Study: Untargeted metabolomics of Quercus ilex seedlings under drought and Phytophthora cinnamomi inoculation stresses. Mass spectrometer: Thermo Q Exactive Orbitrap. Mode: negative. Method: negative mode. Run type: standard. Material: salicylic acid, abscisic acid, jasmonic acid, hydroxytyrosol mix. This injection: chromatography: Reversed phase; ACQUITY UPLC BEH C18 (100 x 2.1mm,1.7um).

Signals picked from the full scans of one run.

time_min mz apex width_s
13.05 656.7839 3.8e5 11
13.05 424.9113 3.5e5 138
13.05 312.9352 2.8e5 12
13.05 539.8320 2.6e5 16
13.05 174.9635 2.4e5 54
13.05 278.9372 2.0e5 69
13.05 573.8256 2.0e5 31
13.05 596.8539 1.8e5 18
13.05 430.8767 1.6e5 12
13.07 712.8381 8.7e5 105
13.07 672.7983 6.6e5 10
13.07 780.8261 4.7e5 115
13.07 530.8663 4.1e5 11
13.07 231.9314 3.6e5 63
13.07 400.9090 3.5e5 129
13.07 436.8555 2.7e5 20
13.07 314.9238 2.4e5 13
13.07 675.8069 1.8e5 15
13.07 161.9799 1.2e5 10
13.08 260.9160 1.2e6 92
13.08 582.8302 8.1e5 13
13.08 362.9020 7.8e5 41
13.08 288.9363 5.9e5 14
13.08 604.8103 5.2e5 9
13.08 462.8794 5.0e5 13
13.08 332.9216 4.5e5 118
13.08 650.8169 4.4e5 24
13.08 356.9236 4.1e5 13
13.08 774.8088 3.5e5 9
13.08 598.8536 3.2e5 12
13.08 536.8234 3.1e5 10
13.08 492.8987 3.0e5 140
13.08 842.7963 2.5e5 12
13.08 870.7434 2.2e5 6
13.08 607.8194 1.7e5 18
13.08 104.9289 1.5e5 14
13.09 638.8335 7.1e5 9
13.09 458.8373 7.0e5 43
13.09 706.8208 6.2e5 7
13.09 246.9362 4.0e5 19
13.09 468.8487 3.7e5 13
13.09 214.9107 3.4e5 49
13.09 176.9089 3.1e5 14
13.09 644.8000 2.9e5 11
13.09 660.8246 2.6e5 10
13.09 505.8384 2.4e5 8
13.09 598.7945 2.3e5 9
13.09 493.1877 2.1e5 24
13.09 332.6752 2.1e5 20
13.09 257.9188 2.0e5 137
13.09 115.9569 2.0e5 34
13.09 338.8870 1.8e5 8
13.09 728.8113 1.7e5 7
13.09 768.7915 1.6e5 7
13.09 570.8180 1.3e5 5
13.11 394.8911 8.5e5 16
13.11 112.4182 7.4e5 7
13.11 146.9233 7.4e5 99
13.11 134.8649 7.0e5 11
13.11 520.8076 5.5e5 12
13.11 322.8626 5.1e5 18
13.11 588.7960 4.2e5 10
13.11 734.7687 4.0e5 8
13.11 592.8367 3.6e5 8
13.11 666.7816 3.6e5 10
13.11 148.9187 3.2e5 93
13.11 136.8630 3.1e5 11
13.11 650.7658 2.6e5 9
13.11 802.7563 2.6e5 8
13.11 724.7697 2.0e5 12
13.11 654.8075 2.0e5 8
13.11 376.8936 2.0e5 10
13.11 700.8041 1.9e5 5
13.11 205.0336 1.9e5 20
13.11 660.7669 1.7e5 6
13.11 722.7947 1.4e5 5
13.11 836.7805 1.1e5 4
13.12 178.9488 1.1e6 16
13.12 132.8677 1.1e6 12
13.12 311.9343 5.8e5 145
13.12 128.9595 5.2e5 11
13.12 130.9658 4.5e5 15
13.12 194.9241 4.3e5 80
13.12 508.8248 3.9e5 12
13.12 270.8994 2.9e5 15
13.12 133.0181 2.8e5 99
13.12 252.9024 1.8e5 11
13.13 570.8463 1.1e6 8
13.13 146.9973 7.9e5 35
13.13 502.8593 7.6e5 10
13.13 326.9038 6.8e5 14
13.13 524.8490 4.7e5 10
13.13 102.9335 3.5e5 73
13.13 174.9486 3.3e5 11
13.13 472.8689 3.1e5 16
13.13 146.9612 2.3e5 11
13.13 586.8199 2.0e5 7
13.13 514.7907 1.9e5 10
13.13 102.9486 1.9e5 7
13.13 196.9469 1.7e5 7
13.13 390.8739 1.7e5 11
13.13 198.9362 1.5e5 7
13.13 602.8273 1.3e5 6
13.15 192.9286 1.0e6 127
13.15 406.8806 9.2e5 10
13.15 321.2102 8.8e5 14
13.15 113.5560 7.6e5 6
13.15 258.9160 5.5e5 11
13.15 434.8716 4.6e5 12
13.15 466.8520 4.4e5 11
13.15 576.8127 4.1e5 13
13.15 400.8592 3.8e5 13
13.15 388.8744 3.4e5 11
13.15 102.9109 3.2e5 10
13.15 474.8673 3.1e5 9
13.15 582.7782 2.5e5 13
13.15 472.8181 2.3e5 8
13.15 325.1660 2.2e5 23
13.15 596.8101 2.0e5 7
13.15 394.8402 1.7e5 11
13.15 632.8171 1.7e5 6
13.15 458.8621 1.6e5 9
13.15 572.7797 1.4e5 8
13.16 396.8674 1.1e6 11
13.16 336.8949 9.8e5 10
13.16 129.9363 6.7e5 12
13.16 452.8203 5.4e5 14
13.16 332.1737 4.9e5 18
13.16 470.8713 4.7e5 38
13.16 398.8654 4.3e5 8
13.16 201.9205 3.6e5 8
13.16 148.8997 3.3e5 6
13.16 410.8478 2.8e5 9
13.16 212.8816 2.7e5 11
13.16 308.9068 2.6e5 12
13.16 328.8387 2.6e5 7
13.16 530.8167 2.5e5 10
13.16 394.8531 2.1e5 7
13.16 418.8587 2.0e5 5
13.16 600.7790 1.9e5 13
13.16 173.9094 1.6e5 14
13.16 604.7705 1.4e5 6
13.17 110.9429 1.2e6 10
13.17 456.8622 4.7e5 11
13.17 210.8839 4.6e5 11
13.17 114.9385 4.3e5 10
13.17 332.8335 4.2e5 8
13.17 332.8695 3.8e5 11
13.17 207.9675 3.8e5 21
13.17 159.9468 3.5e5 12
13.17 180.9309 3.5e5 11
13.17 534.8394 3.0e5 8
13.17 392.8557 2.9e5 10
13.17 334.8313 2.5e5 7
13.17 412.8465 2.5e5 7
13.17 338.8673 2.4e5 8
13.17 174.9082 2.4e5 25
13.17 488.8248 2.0e5 7
13.17 143.9518 1.8e5 11
13.17 170.9104 1.6e5 20
13.19 268.9069 1.3e6 11
13.19 190.8908 1.2e6 10
13.19 134.8751 1.2e6 10
13.19 144.9039 1.1e6 10
13.19 146.9008 1.1e6 10
13.19 112.9399 7.5e5 14
13.19 330.8357 5.3e5 7
13.19 342.8604 5.1e5 9
13.19 164.9984 4.8e5 9
13.19 408.8503 4.5e5 8
13.19 260.8767 4.1e5 8
13.19 320.8864 3.8e5 12
13.19 344.8596 3.7e5 8
13.19 182.8591 3.5e5 10
13.19 100.9142 3.4e5 7
13.19 322.8044 3.1e5 7
13.19 320.8068 2.6e5 6
13.19 462.8278 2.4e5 10
13.19 392.8348 2.3e5 7
13.19 180.8996 2.1e5 7
13.19 474.8142 1.9e5 11
13.19 150.8967 1.9e5 5
13.19 344.8149 1.8e5 3
13.19 528.8223 1.7e5 5
13.19 194.8865 1.6e5 8
13.19 606.7960 1.5e5 6
13.19 172.9294 1.1e5 9
13.20 173.9260 1.0e6 12
13.20 340.8634 1.0e6 9
13.20 368.8677 7.9e5 17
13.20 146.9385 7.4e5 11
13.20 256.8811 7.0e5 9
13.20 338.8935 5.2e5 9
13.20 138.8688 4.5e5 8
13.20 148.8999 3.8e5 3
13.20 538.8083 3.1e5 10
13.20 140.8680 3.0e5 8
13.20 190.9778 3.0e5 5
13.20 184.8577 2.2e5 7
13.20 248.9188 1.6e5 7
